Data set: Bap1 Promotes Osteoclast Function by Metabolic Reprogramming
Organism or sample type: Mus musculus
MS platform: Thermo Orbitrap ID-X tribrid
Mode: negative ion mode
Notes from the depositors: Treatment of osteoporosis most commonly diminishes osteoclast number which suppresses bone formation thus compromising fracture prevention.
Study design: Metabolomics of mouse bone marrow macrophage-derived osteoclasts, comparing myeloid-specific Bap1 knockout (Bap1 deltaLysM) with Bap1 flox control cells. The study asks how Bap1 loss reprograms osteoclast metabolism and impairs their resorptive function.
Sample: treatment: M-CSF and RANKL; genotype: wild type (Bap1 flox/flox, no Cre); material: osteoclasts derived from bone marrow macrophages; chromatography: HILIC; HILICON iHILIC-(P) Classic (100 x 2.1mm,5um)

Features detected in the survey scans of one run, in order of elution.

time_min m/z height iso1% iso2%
14.57 91.030 9.8e3 - -
14.57 109.041 8.7e3 - -
14.61 196.939 3.6e4 - -
14.61 130.087 1.9e4 - -
14.61 134.047 1.7e4 - -
14.61 148.040 1.2e4 - -
14.61 93.019 4.1e3 - -
14.61 151.061 4.0e3 - -
14.64 112.986 3.8e4 - -
14.64 112.052 2.1e4 - -
14.64 121.041 1.8e4 - -
14.64 91.021 6.9e3 - -
14.70 124.040 8.8e3 - -
14.74 144.975 1.7e4 - -
14.74 116.929 1.4e4 - -
14.74 135.045 1.3e4 - -
14.74 96.970 1.3e4 - -
14.74 151.061 3.7e3 - -
14.74 133.052 2.0e3 - -
14.74 494.843 1.5e3 - -
14.77 91.040 1.9e4 - -
14.77 126.905 1.2e4 - -
14.77 130.051 8.0e3 - -
14.77 93.019 4.6e3 - -
14.83 116.928 1.3e4 - -
14.83 106.041 7.8e3 - -
14.87 94.993 3.0e4 - -
14.87 86.025 7.2e3 - -
14.87 95.025 7.2e3 - -
14.90 112.052 2.0e4 - -
14.90 130.087 2.0e4 - -
14.90 116.035 1.3e4 7 -
14.90 91.030 1.1e4 - -
14.90 109.041 9.3e3 - -
14.90 88.004 8.1e3 - -
14.90 122.025 5.7e3 - -
14.93 196.939 3.4e4 - -
14.93 148.040 1.4e4 - -
14.93 82.041 9.0e3 - -
14.93 78.959 2.5e3 - -
